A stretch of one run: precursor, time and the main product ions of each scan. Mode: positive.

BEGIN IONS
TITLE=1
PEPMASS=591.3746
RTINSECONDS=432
591.3742 100
589.8118 1
589.4036 2
589.3574 2
565.3625 1
556.3661 6
556.3073 1
555.8637 16
555.3625 28
497.3590 1
357.2345 2
327.1784 1
259.1421 2
230.1206 1
201.0989 2
175.1516 1
131.0746 18
121.1059 1
117.0922 1
89.0661 1
END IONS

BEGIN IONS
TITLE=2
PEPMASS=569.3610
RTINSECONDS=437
569.3603 100
540.8522 1
540.3574 2
535.3093 1
534.3553 2
533.8514 5
533.3492 7
419.2237 1
389.2511 1
361.1817 1
346.2733 1
313.1930 1
303.1469 1
255.1598 1
233.1766 1
230.1174 1
175.1381 2
157.1319 1
142.9428 1
131.0746 4
117.0947 3
103.0438 1
END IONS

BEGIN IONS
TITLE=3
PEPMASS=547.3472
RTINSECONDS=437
547.3476 100
545.3736 1
523.3294 1
518.3454 3
512.8337 1
512.3377 4
511.8398 8
511.3366 9
505.3197 1
491.2809 1
433.2437 2
375.1893 2
346.2787 1
317.1611 2
294.1125 2
236.0757 1
216.1078 1
175.1351 3
167.0754 1
141.0239 1
131.0757 5
103.0445 1
END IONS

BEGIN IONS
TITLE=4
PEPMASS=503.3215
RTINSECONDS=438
503.3207 100
501.3517 4
501.3117 1
468.8164 1
468.3151 7
467.8114 22
467.3114 39
438.2935 1
403.2309 1
389.2519 1
313.2059 2
259.1473 3
230.1208 4
201.0956 3
194.1093 1
181.0834 1
175.1390 2
131.0735 5
103.0782 1
59.0594 1
END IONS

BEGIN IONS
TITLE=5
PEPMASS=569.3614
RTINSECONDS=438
569.3604 100
567.7116 1
541.3724 1
540.8625 1
540.3584 2
535.3188 1
534.3613 1
533.8508 5
533.3506 5
533.2879 1
478.2682 1
477.2679 2
447.2901 1
419.2255 2
361.1812 2
314.2064 1
303.1410 1
189.1163 1
175.1365 2
131.0744 1
117.0959 3
103.0442 1
END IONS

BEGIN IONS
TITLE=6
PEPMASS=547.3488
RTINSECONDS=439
547.3469 100
545.3541 1
523.3337 2
519.3427 1
518.8441 1
518.3402 2
512.3398 1
511.8430 3
511.3383 6
505.3151 2
491.2809 1
375.2028 1
345.2391 1
313.2003 1
233.1801 1
196.0845 1
175.1368 2
157.1254 1
131.0743 2
117.0945 3
108.0898 1
99.0849 1
END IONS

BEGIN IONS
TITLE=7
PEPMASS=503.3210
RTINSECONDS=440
503.3214 100
501.3465 1
468.8161 2
468.3140 8
467.8136 21
467.3104 40
467.2494 2
403.2247 1
259.1401 2
230.1198 2
201.1003 2
194.1111 2
131.0742 5
122.0330 1
117.0958 2
103.0793 1
95.0899 1
END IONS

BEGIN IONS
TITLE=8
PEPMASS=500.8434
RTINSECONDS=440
499.3330 5
498.3497 4
468.8138 5
468.3114 7
467.8122 41
467.3104 100
461.2740 3
447.2999 3
403.2354 3
389.2545 3
385.2266 3
288.1612 3
230.1206 6
201.0984 7
181.0885 3
131.0740 13
END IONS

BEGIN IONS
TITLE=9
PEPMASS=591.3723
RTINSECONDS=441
591.3737 100
589.3993 2
589.3425 2
562.8816 3
562.3734 2
556.3621 2
555.8637 3
555.3663 8
405.2134 2
189.1161 2
163.1028 3
131.0758 4
117.0965 3
END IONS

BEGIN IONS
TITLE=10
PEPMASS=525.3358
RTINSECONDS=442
525.3353 100
523.3261 2
505.3249 2
496.8383 3
496.3364 6
489.8191 3
489.3269 4
184.0755 4
131.0725 3
117.0956 5
87.0504 2
END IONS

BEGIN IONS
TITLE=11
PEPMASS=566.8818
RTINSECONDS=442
564.3936 36
540.3645 51
533.8497 70
533.3510 54
361.1817 42
175.1380 47
131.0743 35
121.1051 37
117.0954 100
103.0442 41
END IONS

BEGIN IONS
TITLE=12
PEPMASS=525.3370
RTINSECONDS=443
525.3358 100
505.2853 1
496.8317 3
496.3358 5
490.3445 1
489.3318 2
487.3236 2
447.2609 2
389.2134 2
331.1679 1
313.2034 2
184.0798 2
175.1359 1
142.9414 1
131.0766 1
117.0967 2
117.0602 1
86.1021 1
END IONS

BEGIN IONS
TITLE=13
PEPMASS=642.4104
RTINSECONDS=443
642.4094 100
639.4032 2
607.9048 4
607.3996 6
606.9001 10
606.3985 28
539.2731 2
469.3652 8
403.2368 2
357.2312 3
346.2768 7
343.2222 3
339.2209 2
321.2466 4
259.1376 2
247.1566 2
165.0965 5
157.1288 2
133.0943 2
131.0747 16
103.0796 3
89.0640 2
END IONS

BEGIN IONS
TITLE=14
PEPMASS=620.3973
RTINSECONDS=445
620.3972 100
618.3637 1
617.3834 2
585.8927 1
585.3935 9
584.8890 17
584.3843 24
461.2683 2
403.2238 1
371.2111 4
353.2004 3
321.2442 3
288.1625 3
259.1407 2
230.1230 1
189.1174 3
175.1357 1
131.0760 18
117.0973 2
103.0803 2
END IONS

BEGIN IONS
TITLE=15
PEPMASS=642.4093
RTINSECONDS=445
642.4095 100
640.3674 1
639.3517 1
607.4019 9
606.9016 14
606.3983 20
557.2877 2
470.3672 3
469.3672 11
357.2388 2
346.2763 3
321.2447 2
279.2379 2
189.1162 2
175.1358 2
165.0947 6
157.1254 1
132.0797 1
131.0752 15
117.0963 3
103.0783 2
59.0561 1
END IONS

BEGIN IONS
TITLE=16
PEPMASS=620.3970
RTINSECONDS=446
620.3958 100
618.3841 2
617.4450 1
585.8934 3
585.3838 7
584.8879 18
584.3867 25
371.2154 6
353.2035 5
347.1683 1
317.1844 1
201.1024 2
189.1276 1
175.1385 3
132.0776 1
131.0740 12
117.0952 1
103.0806 5
END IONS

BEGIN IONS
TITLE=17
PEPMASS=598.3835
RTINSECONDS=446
598.3826 100
595.8584 1
595.2964 2
563.3754 6
562.8747 21
562.3715 25
279.2414 2
259.1415 2
189.1156 2
175.1347 2
164.9261 2
132.0791 1
131.0757 11
117.0960 2
103.0798 2
END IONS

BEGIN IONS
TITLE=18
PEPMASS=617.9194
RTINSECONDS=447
616.3746 9
615.3860 10
614.8992 7
614.3956 11
585.3846 15
584.8847 65
584.3873 100
584.3154 10
313.2021 7
233.1795 10
197.1207 8
189.1198 9
175.1362 8
131.0744 67
117.0969 10
END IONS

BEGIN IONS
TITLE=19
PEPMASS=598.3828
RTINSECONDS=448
598.3818 100
596.8779 1
563.3745 4
562.8776 10
562.3740 16
419.2217 1
415.2814 1
233.1736 1
201.1005 1
189.1177 1
175.1413 2
131.0760 6
117.0960 1
81.0358 1
END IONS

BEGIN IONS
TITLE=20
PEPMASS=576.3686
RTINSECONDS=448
576.3697 100
573.3682 3
541.8610 2
541.3627 7
540.8622 15
540.3587 24
482.3281 1
230.1206 2
131.0737 10
103.0451 2
END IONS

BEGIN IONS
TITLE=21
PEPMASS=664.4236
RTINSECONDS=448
664.4225 100
661.4729 3
661.4200 2
635.4271 2
629.4144 3
628.9199 6
628.8730 2
628.4215 6
609.3501 2
493.2571 2
389.2526 2
255.1689 2
233.1781 2
175.1373 4
157.1290 2
131.0748 3
117.0957 2
END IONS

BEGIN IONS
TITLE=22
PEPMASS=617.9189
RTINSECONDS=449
616.3658 13
615.4034 15
614.4049 19
591.8957 14
591.4006 19
585.3911 30
584.8893 62
584.3875 100
579.3496 16
463.2538 12
347.1692 19
233.1764 14
189.1218 19
175.1379 19
131.0750 51
117.0961 68
99.0871 13
END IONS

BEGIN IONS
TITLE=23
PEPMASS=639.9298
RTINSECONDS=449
638.3473 41
637.4102 24
636.9288 65
636.4130 51
623.3697 19
614.4115 22
613.9044 18
613.4100 31
607.3973 24
606.9032 58
606.3971 100
449.2312 21
233.1800 24
175.1366 46
131.0750 78
117.0943 56
103.0813 28
END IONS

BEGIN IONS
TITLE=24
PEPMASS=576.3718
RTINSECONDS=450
576.3705 100
573.3628 1
549.3270 1
547.3738 3
541.8693 2
541.3660 3
540.8570 7
540.8224 3
540.3589 14
511.8490 1
433.2363 1
175.1371 3
157.1234 1
131.0744 4
117.0954 5
103.0813 1
99.0898 1
87.0489 2
END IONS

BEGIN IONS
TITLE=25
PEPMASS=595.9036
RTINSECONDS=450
594.3578 14
594.2883 21
593.3512 28
593.2838 14
592.3996 24
569.8806 21
569.3773 43
563.3746 41
562.8680 56
562.3708 100
477.2672 15
462.2390 17
361.1907 26
313.2047 15
233.1780 27
194.1095 18
175.1362 44
131.0755 43
117.0948 60
103.0459 25
99.0864 30
87.0478 14
END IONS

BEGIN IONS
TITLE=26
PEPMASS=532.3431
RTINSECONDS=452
532.3421 100
530.3598 1
529.3351 2
503.8265 1
497.3335 6
496.8352 23
496.3314 40
461.2809 1
447.3009 1
385.2232 1
317.1859 1
313.2006 1
201.0955 1
142.9361 1
131.0751 8
103.0771 1
END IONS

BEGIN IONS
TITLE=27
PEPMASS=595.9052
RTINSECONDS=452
594.3594 26
594.2764 41
569.8854 60
569.3761 97
563.3779 37
562.8729 57
562.3707 97
536.3112 23
535.3156 33
477.2723 66
419.2241 33
389.2460 29
361.1812 54
233.1758 45
205.1087 23
175.1376 63
147.0683 26
142.9411 24
131.0758 38
118.0984 40
117.0951 100
115.0790 47
END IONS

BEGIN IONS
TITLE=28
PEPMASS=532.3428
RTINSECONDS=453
532.3430 100
505.3323 1
497.8342 2
497.3358 6
496.8365 26
496.3327 45
496.2451 1
447.2960 1
403.2303 1
389.2508 2
252.1497 1
230.1170 2
201.0988 2
161.1210 1
131.0750 6
117.0961 2
END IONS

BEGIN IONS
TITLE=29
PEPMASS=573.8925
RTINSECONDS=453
572.3331 32
549.3226 57
547.8724 66
547.3691 90
540.8600 31
540.3493 84
491.2856 26
433.2416 51
429.2874 25
375.2029 67
317.1608 51
175.1376 39
157.1075 24
133.0933 23
131.0739 23
117.0969 100
108.0912 24
107.0916 22
103.0460 35
99.0848 22
END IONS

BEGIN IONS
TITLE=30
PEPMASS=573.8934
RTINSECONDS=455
572.3610 41
572.3225 36
570.3865 38
547.8680 42
547.3685 98
540.8615 55
540.3627 87
491.2831 37
433.2422 64
389.2527 49
375.2007 96
371.2348 49
367.2602 32
233.1803 47
186.1310 32
177.1172 38
175.1377 64
133.0902 67
131.0749 42
117.0952 100
END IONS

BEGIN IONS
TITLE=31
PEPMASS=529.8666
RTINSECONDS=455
497.8388 4
496.8380 43
496.3339 100
131.0746 17
117.0958 5
103.0799 5
END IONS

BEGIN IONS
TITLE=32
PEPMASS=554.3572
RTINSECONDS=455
554.3566 100
526.3694 1
525.8570 3
525.3572 4
518.8458 3
518.3465 3
389.2100 2
313.1968 1
233.1756 1
175.1370 1
133.0883 1
131.0750 4
117.0964 2
115.0789 2
87.0474 2
END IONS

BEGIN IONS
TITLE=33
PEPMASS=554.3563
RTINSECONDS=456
554.3550 100
526.3513 1
525.8530 3
525.3550 2
518.3446 2
505.2981 2
498.9973 1
447.2610 2
429.2813 1
389.2162 1
331.1736 1
206.1445 1
175.1366 1
131.0751 2
117.0948 3
108.0908 1
89.0678 1
END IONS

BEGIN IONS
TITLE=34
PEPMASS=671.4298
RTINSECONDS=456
671.4318 100
669.4480 3
668.3984 3
636.9301 2
636.4230 4
635.9191 11
635.4214 11
385.2283 3
279.2354 3
189.1180 3
133.0906 3
132.0770 2
131.0742 19
117.0965 3
103.0802 4
END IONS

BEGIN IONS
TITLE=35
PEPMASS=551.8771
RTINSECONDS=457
549.3685 26
525.8554 79
525.3544 100
518.3458 50
505.2936 43
447.2573 43
331.1730 43
131.0743 31
117.0952 39
END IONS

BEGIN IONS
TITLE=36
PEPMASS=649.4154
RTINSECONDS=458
649.4154 100
647.4314 2
647.3712 2
646.3754 2
614.4081 4
613.9103 12
613.4069 15
327.1853 2
132.0786 2
131.0736 13
117.0941 3
103.0801 2
END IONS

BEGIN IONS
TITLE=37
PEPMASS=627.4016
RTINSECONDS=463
627.4026 100
598.9060 2
598.3981 2
593.3526 1
591.8892 3
591.3916 3
478.2723 1
477.2683 1
419.2239 1
389.2532 2
361.1880 2
335.1888 2
303.1432 1
255.1601 1
233.1743 1
205.1091 1
175.1357 2
131.0740 2
117.0951 3
108.0907 1
103.0799 1
103.0423 1
END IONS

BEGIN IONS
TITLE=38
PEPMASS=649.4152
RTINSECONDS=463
649.4169 100
647.4407 1
647.4105 1
638.3889 1
637.3825 1
621.4189 1
620.4121 2
613.9221 2
613.4095 2
579.3441 2
521.2938 1
463.2491 2
405.2101 2
335.2554 4
313.1985 2
175.1342 3
157.1107 1
131.0744 3
117.0957 3
108.0890 1
103.0441 1
99.0849 1
END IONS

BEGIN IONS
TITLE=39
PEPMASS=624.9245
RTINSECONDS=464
623.0226 24
622.0324 100
598.8956 25
598.3919 31
593.3528 31
591.8925 32
591.3946 48
447.2963 25
419.2241 24
389.2555 20
361.1883 28
335.1861 20
331.2060 21
313.1999 22
291.2180 21
233.1740 28
205.1124 22
175.1360 58
131.0745 62
117.0958 64
108.0902 31
103.0442 27
END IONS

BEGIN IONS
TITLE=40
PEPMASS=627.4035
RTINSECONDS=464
627.4021 100
598.9017 1
598.4012 2
593.3544 1
591.3888 2
535.3148 1
477.2705 2
447.2944 1
419.2223 2
361.1863 2
331.2101 1
317.1830 1
313.2044 1
233.1783 1
205.1104 1
186.1299 1
175.1361 2
157.1242 1
131.0773 1
117.0948 2
103.0426 1
87.0483 1
END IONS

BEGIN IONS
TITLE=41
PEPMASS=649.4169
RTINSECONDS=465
649.4163 100
647.4307 1
646.4814 1
637.3769 2
620.9185 2
620.4086 3
613.9135 2
613.4083 2
579.3321 2
521.2952 2
471.3816 3
463.2583 2
347.1656 1
335.2567 4
233.1769 1
186.1268 1
175.1398 3
157.1269 1
157.1061 1
131.0754 2
117.0949 4
87.0497 1
END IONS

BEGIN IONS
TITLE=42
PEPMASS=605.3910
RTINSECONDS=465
605.3903 100
603.4192 1
576.8933 1
576.3874 2
569.8851 1
569.3829 2
549.3278 1
491.2869 1
447.2990 1
433.2436 2
375.2021 1
255.1597 1
186.1306 1
175.1370 2
165.0941 3
157.1231 1
131.0758 2
117.0957 2
115.0818 2
108.0909 1
103.0422 2
81.0371 1
END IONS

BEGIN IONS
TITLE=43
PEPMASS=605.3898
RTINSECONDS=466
605.3899 100
576.8884 1
576.3872 3
569.8769 2
569.3809 1
549.3260 1
547.7080 1
491.2844 1
433.2433 3
389.2510 1
375.1987 2
317.1590 1
313.1982 1
255.1623 1
233.1804 1
175.1376 2
165.0947 3
161.0848 1
157.1252 1
117.0959 5
115.0818 1
103.0439 1
END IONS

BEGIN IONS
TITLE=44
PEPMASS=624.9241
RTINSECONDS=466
623.3820 22
623.0270 23
622.0364 100
621.4182 67
598.8995 38
598.4000 41
591.3934 27
477.2662 29
447.2952 18
419.2241 23
361.1853 52
335.1941 25
303.1440 25
205.1118 18
186.1286 26
175.1362 56
157.1079 38
137.1104 18
131.0750 24
117.0939 36
115.0774 19
103.0434 21
END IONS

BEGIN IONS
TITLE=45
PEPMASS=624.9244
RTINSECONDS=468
623.3828 12
623.0231 13
622.0300 100
621.9221 11
621.4034 17
598.8956 22
598.4049 20
593.3640 13
591.3993 18
539.9973 10
535.3021 12
477.2642 12
419.2240 19
362.2028 14
361.1806 19
313.1962 16
233.1769 19
175.1331 25
142.9418 10
131.0733 22
117.0956 41
115.0779 13
END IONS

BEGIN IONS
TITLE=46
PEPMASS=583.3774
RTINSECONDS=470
583.3773 100
563.3516 1
555.3779 2
554.8693 2
554.3768 3
547.3748 3
545.3902 1
505.2927 1
447.2646 2
389.2171 2
331.2087 1
175.1360 2
157.1281 2
131.0744 2
117.0963 3
117.0602 1
115.0798 2
END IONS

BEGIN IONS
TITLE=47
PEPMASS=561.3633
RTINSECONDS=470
561.3622 100
559.3682 8
558.6926 8
558.3576 14
558.0226 14
526.3572 9
525.8506 20
525.3525 39
443.2708 4
403.2277 4
255.1596 4
175.1350 3
131.0744 12
117.0959 4
87.0508 4
END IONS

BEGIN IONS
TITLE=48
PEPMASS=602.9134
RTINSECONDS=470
601.3681 41
576.8869 45
569.3820 50
389.2538 32
375.2020 28
175.1377 59
137.1072 29
131.0743 42
117.0960 100
103.0427 33
95.0894 32
END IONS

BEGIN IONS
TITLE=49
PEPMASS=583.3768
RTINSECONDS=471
583.3766 100
563.3360 1
554.8861 2
554.3737 4
505.2986 1
447.2573 1
390.2258 1
389.2495 1
389.2151 2
331.1746 2
233.1781 1
175.1372 3
117.0958 3
117.0598 2
87.0508 1
END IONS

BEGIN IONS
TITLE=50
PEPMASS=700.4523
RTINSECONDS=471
700.4505 100
697.4092 2
665.4457 3
664.9465 4
664.4432 4
391.1996 2
233.1803 2
175.1367 6
133.0883 2
131.0757 7
117.0944 8
115.0813 2
99.0857 2
END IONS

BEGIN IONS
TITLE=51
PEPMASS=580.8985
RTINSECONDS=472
579.3492 19
555.3912 24
554.8814 41
554.3757 100
547.3670 23
447.2614 32
389.2521 22
389.2205 25
331.2117 20
331.1722 25
313.2029 24
175.1357 29
131.0735 23
117.0951 89
END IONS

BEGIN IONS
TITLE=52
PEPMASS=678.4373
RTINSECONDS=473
678.4361 100
676.4188 2
675.4345 3
649.9226 2
643.4264 4
642.9280 2
642.4279 6
545.3652 2
371.2370 2
313.2023 1
233.1797 2
175.1363 5
131.0764 3
118.0979 2
117.0956 5
108.0926 2
103.0796 3
103.0454 2
END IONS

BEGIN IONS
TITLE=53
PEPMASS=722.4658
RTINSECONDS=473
722.4633 100
720.4309 1
693.4510 2
686.9172 2
686.4615 2
668.3973 2
667.3848 2
609.3431 2
551.3118 2
389.2510 3
377.1816 2
331.2268 1
313.2034 2
233.1759 2
186.1266 3
175.1347 5
157.1249 2
157.1086 1
131.0737 3
117.0961 8
103.0470 2
99.0853 2
END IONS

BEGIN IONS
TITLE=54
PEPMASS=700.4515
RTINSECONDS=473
700.4504 100
681.4045 1
671.4445 1
664.9414 1
664.4406 2
623.3607 2
565.3187 2
507.2706 2
391.1954 2
389.2534 1
333.1541 2
313.2004 1
235.1208 1
233.1772 1
186.1286 2
175.1348 4
157.1025 1
131.0750 1
117.0950 6
115.0825 2
99.0857 2
81.0381 1
END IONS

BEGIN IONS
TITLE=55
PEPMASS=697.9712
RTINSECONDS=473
696.4468 18
695.4545 19
694.9600 33
694.4628 96
693.9670 34
681.4006 22
671.9570 25
671.4497 39
664.4243 24
565.3322 31
507.2762 23
449.2388 17
391.1967 19
333.1564 30
233.1779 48
186.1249 31
175.1374 100
157.1062 58
137.1108 18
131.0710 45
117.0960 71
103.0427 22
END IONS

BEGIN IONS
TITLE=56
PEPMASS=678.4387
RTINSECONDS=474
678.4393 100
675.4200 1
649.4333 1
642.9312 2
642.4282 4
637.3766 2
579.3415 1
521.2938 2
463.2570 1
405.2110 2
389.2520 1
347.1706 2
313.2033 2
255.1579 1
233.1836 1
186.1274 1
175.1348 2
131.0744 2
117.0957 6
115.0799 1
108.0912 1
87.0469 1
END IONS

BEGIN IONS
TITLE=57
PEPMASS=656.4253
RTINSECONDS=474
656.4246 100
654.4116 1
652.3919 1
627.9193 1
621.4241 2
620.9136 2
620.4141 3
596.4017 1
596.0587 1
535.3130 1
477.2627 2
419.2231 2
313.2065 2
186.1279 1
175.1361 5
157.1264 2
147.0701 2
131.0741 2
117.0954 6
115.0803 2
108.0917 1
103.0440 2
END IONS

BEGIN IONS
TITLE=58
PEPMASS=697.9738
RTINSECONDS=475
695.4664 30
694.9664 28
694.4617 100
693.9647 22
681.4141 19
671.4425 15
664.9411 15
565.3162 14
447.2935 14
391.1965 22
389.2481 24
333.1554 31
291.2185 20
235.1266 15
233.1775 31
186.1289 33
175.1364 36
131.0752 24
117.0958 83
108.0877 17
103.0433 19
99.0843 18
END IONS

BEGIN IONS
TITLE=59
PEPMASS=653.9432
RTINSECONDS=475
651.3914 47
650.4157 51
627.9265 34
627.4254 33
621.4103 30
620.9237 38
620.4080 55
593.3521 55
477.2594 35
419.2274 41
371.2434 32
313.2022 36
255.1610 31
233.1766 60
186.1275 49
175.1362 100
157.1261 55
131.0747 61
117.0950 88
115.0804 46
99.0853 33
87.0502 71
END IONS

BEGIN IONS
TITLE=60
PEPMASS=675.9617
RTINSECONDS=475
674.4081 22
672.9538 24
672.4417 58
649.9336 23
649.4272 37
642.4301 24
637.3854 37
579.3365 29
521.2922 30
463.2501 21
405.2092 20
389.2539 36
347.1739 19
233.1763 43
186.1279 31
175.1367 95
131.0763 30
117.0949 100
108.0925 35
103.0437 21
89.0657 19
87.0503 29
END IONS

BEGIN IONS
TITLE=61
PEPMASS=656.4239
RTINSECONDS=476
656.4235 100
651.3927 2
627.9180 2
627.4221 2
620.9060 1
620.4139 1
593.3528 2
535.3130 1
477.2698 1
447.2889 1
419.2267 1
361.1850 2
331.2094 2
313.1985 1
175.1381 3
157.1238 1
131.0765 1
117.0949 6
115.0793 1
108.0919 1
103.0416 2
99.0851 1
END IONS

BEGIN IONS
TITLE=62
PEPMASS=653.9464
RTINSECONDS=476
651.4012 44
650.4369 21
628.4285 25
627.9272 30
627.4242 48
621.4071 24
620.9164 27
620.4099 25
477.2724 26
419.2262 31
389.2556 43
361.1902 24
331.2110 20
313.2045 21
255.1608 20
175.1367 56
157.1253 22
147.0692 19
131.0761 27
117.0971 100
103.0430 34
87.0481 31
END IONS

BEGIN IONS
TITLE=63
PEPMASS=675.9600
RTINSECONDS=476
672.9487 39
672.4554 95
649.4340 81
579.3422 62
521.2915 36
463.2521 49
447.2949 37
405.2130 65
389.2503 39
313.2006 45
291.2179 43
233.1776 52
186.1263 36
175.1358 86
163.1020 58
157.1261 53
133.0903 37
131.0736 42
117.0956 100
115.0805 67
103.0458 41
99.0846 57
END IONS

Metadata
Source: Mus musculus
Acquired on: impact
Latitude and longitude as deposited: 32.84 N, 117.26 W
Treatment: Trypanosoma cruzi infection (CL+Luc)
Method: LC-MS C18 positive ESI, maXis Impact
Time: day 10 post-infection
Infection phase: post
Material: feces
Health: Chagas disease (infected)
Extract: 50% methanol
Repository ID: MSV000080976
